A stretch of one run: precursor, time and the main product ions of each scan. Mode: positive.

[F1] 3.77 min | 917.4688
136.0228 = 9999, 749.5045 = 9857, 189.0874 = 9569, 178.0516 = 9428, 770.9006 = 9140, 168.2076 = 8857, 226.9977 = 8715, 666.8080 = 8427, 637.9211 = 8285, 736.5492 = 8144, 213.1253 = 7997, 688.4314 = 7284, 191.0990 = 7143, 842.2983 = 7143

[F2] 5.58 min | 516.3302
516.3301 = 9999, 320.2094 = 2077, 396.2468 = 1932, 354.0471 = 1860, 339.2550 = 1691, 105.0686 = 1666, 159.0292 = 1594, 158.0156 = 1570, 293.9712 = 1498, 268.1574 = 1449, 324.2021 = 1424, 164.9262 = 1377, 183.0381 = 1377, 222.9309 = 1377

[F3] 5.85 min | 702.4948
288.2876 = 9999, 289.2958 = 1809, 290.2952 = 1313, 142.9361 = 1210, 377.0606 = 841, 487.3423 = 829, 437.1913 = 760, 387.1945 = 737, 107.0298 = 702, 173.9220 = 702, 448.7538 = 702, 114.9171 = 691, 310.8737 = 645, 320.9926 = 622

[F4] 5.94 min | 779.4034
303.2279 = 9999, 304.2314 = 2043, 321.2424 = 1515, 366.1359 = 1442, 109.0982 = 1423, 417.8288 = 1387, 303.2903 = 1313, 562.5547 = 1295, 288.2880 = 1241, 239.1906 = 1131, 453.1815 = 1058, 147.1108 = 1003, 309.0711 = 985, 401.9252 = 985

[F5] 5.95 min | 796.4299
303.2275 = 9999, 304.2322 = 3376, 437.1955 = 1887, 142.9351 = 1543, 423.1758 = 1434, 321.2342 = 1398, 237.1107 = 1324, 179.1485 = 1180, 413.4399 = 1180, 337.1602 = 1161, 175.1009 = 1143, 417.1952 = 1143, 317.3345 = 1107, 417.2236 = 1089

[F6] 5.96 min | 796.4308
303.2316 = 9999, 304.2328 = 2649, 417.1590 = 2284, 288.2855 = 1670, 614.7144 = 1516, 270.7285 = 1382, 280.9626 = 1324, 351.2436 = 1324, 382.2970 = 1247, 319.1979 = 1209, 445.1645 = 1190, 423.1763 = 1171, 487.0699 = 1171, 304.9820 = 1152

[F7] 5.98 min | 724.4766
437.1947 = 9999, 438.1977 = 3567, 184.0749 = 1189, 277.1704 = 1089, 448.1893 = 1072, 242.1263 = 1055, 427.9376 = 1055, 315.9586 = 1039, 333.1572 = 1039, 520.9136 = 1039, 335.2212 = 1022, 437.2665 = 1005, 581.0492 = 1005, 303.2280 = 972

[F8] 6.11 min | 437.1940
437.1947 = 9999, 303.1176 = 2179, 162.9463 = 1743, 235.1714 = 1743, 311.2946 = 1525, 280.2238 = 1503, 198.0419 = 1438, 265.1422 = 1394, 124.0814 = 1329, 129.1339 = 1307, 65.9128 = 1285, 140.9917 = 1242, 219.8757 = 1242, 340.1603 = 1242

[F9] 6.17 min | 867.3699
453.1686 = 9999, 454.1711 = 2480, 455.1661 = 2038, 437.1994 = 682, 456.1661 = 399, 454.2912 = 353, 489.0948 = 287, 515.1275 = 263, 324.1986 = 248, 375.2178 = 240, 453.3249 = 240, 454.2262 = 240, 187.1379 = 233, 620.1084 = 225

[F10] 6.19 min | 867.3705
453.1669 = 9999, 454.1680 = 4802, 455.1696 = 1304, 437.1925 = 1083, 209.1163 = 834, 438.1950 = 834, 310.2396 = 709, 83.0835 = 680, 281.1561 = 642, 436.2763 = 642, 346.8430 = 633, 311.2628 = 614, 453.2635 = 614, 648.7810 = 604

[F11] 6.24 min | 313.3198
298.3085 = 9999, 106.0856 = 9149, 124.1189 = 6982, 88.0715 = 6699, 133.0942 = 6699, 223.1001 = 6699, 46.0703 = 6508, 296.2695 = 6415, 176.1495 = 6039, 105.0646 = 5942, 189.1146 = 5942, 233.1545 = 5756, 111.1007 = 5659, 159.0769 = 5566

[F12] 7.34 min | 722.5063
184.0710 = 9999, 133.0841 = 3947, 705.4745 = 3332, 247.2039 = 3076, 291.2294 = 3025, 121.0646 = 2068, 722.5092 = 1965, 89.0539 = 1931, 395.2429 = 1846, 321.2279 = 1521, 264.2648 = 1504, 579.5189 = 1384, 217.1167 = 1350, 131.0680 = 1247

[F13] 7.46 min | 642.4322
364.2834 = 9999, 301.1396 = 4094, 639.4115 = 2312, 363.2501 = 2062, 365.2842 = 1689, 345.2327 = 1114, 487.2804 = 1049, 640.4147 = 1049, 366.2873 = 826, 302.1442 = 798, 367.1908 = 752, 250.9876 = 724, 361.2068 = 696, 459.2918 = 641

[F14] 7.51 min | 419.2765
419.2744 = 9999, 184.0716 = 2459, 195.0903 = 1620, 105.0646 = 1440, 127.0348 = 1420, 225.0044 = 1400, 264.2881 = 1340, 158.9666 = 1319, 118.1012 = 1300, 137.1331 = 1260, 264.2623 = 1260, 339.0610 = 1240, 213.0265 = 1220, 258.1742 = 1160

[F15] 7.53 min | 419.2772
419.2783 = 9999, 124.9952 = 1964, 293.1327 = 1827, 199.1118 = 1551, 184.0740 = 1376, 107.0854 = 1316, 333.2881 = 1277, 320.3554 = 1257, 330.1817 = 1257, 363.2323 = 1257, 153.1289 = 1238, 197.1392 = 1238, 142.0605 = 1199, 177.0860 = 1178

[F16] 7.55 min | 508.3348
508.3319 = 9999, 104.1037 = 2021, 184.0726 = 1843, 468.1399 = 1732, 140.0656 = 1599, 243.1176 = 1510, 149.0257 = 1444, 112.9946 = 1399, 155.0661 = 1399, 207.1006 = 1399, 258.0372 = 1399, 337.3324 = 1355, 169.0570 = 1310, 279.1867 = 1310

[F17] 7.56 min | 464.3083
464.3059 = 9999, 294.3168 = 6337, 337.1628 = 1744, 184.0759 = 1657, 312.3321 = 1450, 86.0929 = 1192, 236.9490 = 1192, 166.1003 = 1157, 244.1352 = 1157, 321.2066 = 1122, 107.0454 = 1053, 142.9980 = 1036, 448.3164 = 1019, 462.4756 = 1019

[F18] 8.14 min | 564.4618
564.4593 = 9999, 270.2753 = 5546, 106.0838 = 2763, 311.2487 = 2152, 265.1775 = 2088, 219.1738 = 1730, 99.0447 = 1561, 321.2048 = 1561, 241.1994 = 1393, 305.2136 = 1393, 220.1831 = 1371, 137.0237 = 1329, 320.1062 = 1329, 371.1856 = 1329

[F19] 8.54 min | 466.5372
466.5356 = 9999, 140.0637 = 2350, 96.0759 = 1600, 236.1292 = 1455, 109.0650 = 1393, 141.1331 = 1351, 184.0761 = 1351, 97.0996 = 1310, 133.0933 = 1289, 311.7047 = 1289, 342.2785 = 1289, 452.3313 = 1289, 137.0935 = 1268, 201.1673 = 1247

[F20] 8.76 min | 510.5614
510.5649 = 9999, 508.5759 = 2712, 254.2852 = 2142, 282.3145 = 1603, 492.5551 = 1526, 264.2669 = 1510, 186.0818 = 1263, 211.1451 = 1125, 186.0303 = 1110, 227.1447 = 1110, 127.1179 = 1001, 135.1155 = 1001, 143.1122 = 986, 203.1178 = 986

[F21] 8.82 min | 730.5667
184.0712 = 9999, 543.4922 = 1328, 133.0843 = 1234, 177.1086 = 1108, 339.3002 = 1085, 591.5604 = 998, 89.0570 = 873, 117.0863 = 857, 730.5656 = 857, 713.5504 = 739, 299.3001 = 731, 589.5732 = 691, 379.7985 = 676, 134.0915 = 652

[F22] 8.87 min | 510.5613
510.5604 = 9999, 492.5490 = 1752, 508.5794 = 1638, 258.2757 = 1412, 286.3079 = 1152, 182.0848 = 893, 254.2814 = 870, 184.0696 = 825, 255.2729 = 825, 163.0376 = 779, 195.1516 = 768, 240.0464 = 768, 375.3105 = 768, 85.0979 = 757

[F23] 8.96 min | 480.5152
480.5163 = 9999, 254.2885 = 1457, 258.2783 = 1356, 228.2325 = 1222, 256.3015 = 1222, 338.3922 = 1172, 396.8454 = 1156, 125.0688 = 1139, 199.0560 = 1139, 147.0702 = 1122, 253.1055 = 1122, 176.0654 = 1105, 185.1242 = 1105, 141.0650 = 1089

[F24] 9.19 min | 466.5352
466.5357 = 9999, 242.2836 = 1072, 168.0324 = 629, 215.0945 = 614, 124.9998 = 606, 190.0645 = 540, 109.0967 = 518, 249.2334 = 459, 187.1462 = 451, 214.2539 = 451, 99.0507 = 436, 133.0989 = 436, 293.0520 = 436, 424.0078 = 436

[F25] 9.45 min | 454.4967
454.4982 = 9999, 436.4849 = 2339, 255.2791 = 1758, 226.2509 = 1387, 135.1154 = 1355, 184.0696 = 1355, 230.2472 = 1339, 199.1707 = 1258, 117.0751 = 1210, 129.0954 = 1210, 205.1340 = 1161, 259.2133 = 1161, 99.0407 = 1129, 258.2669 = 1113

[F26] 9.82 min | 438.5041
438.5046 = 9999, 95.0804 = 812, 117.0708 = 634, 309.0504 = 577, 124.0890 = 541, 126.1067 = 527, 219.0981 = 513, 256.3029 = 513, 148.0600 = 484, 393.3598 = 477, 237.2242 = 470, 333.3171 = 470, 241.2334 = 463, 226.2466 = 456

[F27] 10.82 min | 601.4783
601.4861 = 9999, 599.6036 = 2622, 312.2910 = 2297, 155.1798 = 1999, 446.4404 = 1919, 320.2982 = 1865, 138.0308 = 1810, 137.1308 = 1756, 493.0501 = 1730, 557.4604 = 1730, 225.2160 = 1676, 152.0753 = 1649, 162.0996 = 1649, 498.5252 = 1649

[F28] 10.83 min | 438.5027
438.5064 = 9999, 153.1263 = 1180, 135.1176 = 1074, 255.2377 = 1034, 118.0838 = 995, 133.0850 = 968, 185.1255 = 955, 130.1568 = 942, 436.2734 = 875, 105.0707 = 862, 186.1853 = 862, 302.1835 = 862, 151.1159 = 835, 109.0962 = 822

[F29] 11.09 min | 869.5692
207.1236 = 9999, 208.1064 = 3225, 209.1094 = 2405, 165.1107 = 2361, 867.5697 = 1363, 204.1188 = 1232, 208.1742 = 1202, 349.3052 = 1100, 137.1679 = 1085, 204.0829 = 1041, 48.9211 = 1027, 127.0436 = 1027, 192.1058 = 1012, 205.1708 = 1012

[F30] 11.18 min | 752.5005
607.3935 = 9999, 184.0737 = 6401, 663.4526 = 5839, 551.3304 = 4226, 608.3934 = 3176, 664.4539 = 2678, 495.2599 = 2580, 552.3379 = 2145, 262.2050 = 1339, 134.0893 = 1161, 89.1032 = 1145, 94.0614 = 1145, 87.0881 = 1097, 361.2709 = 1097

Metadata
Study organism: Pseudomonas aeruginosa group
MS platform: maXis
Health: cystic fibrosis
Setting: pH 7
Material: sputum culture in artificial CF medium
Dataset: WinCF pH Experiments
Accession: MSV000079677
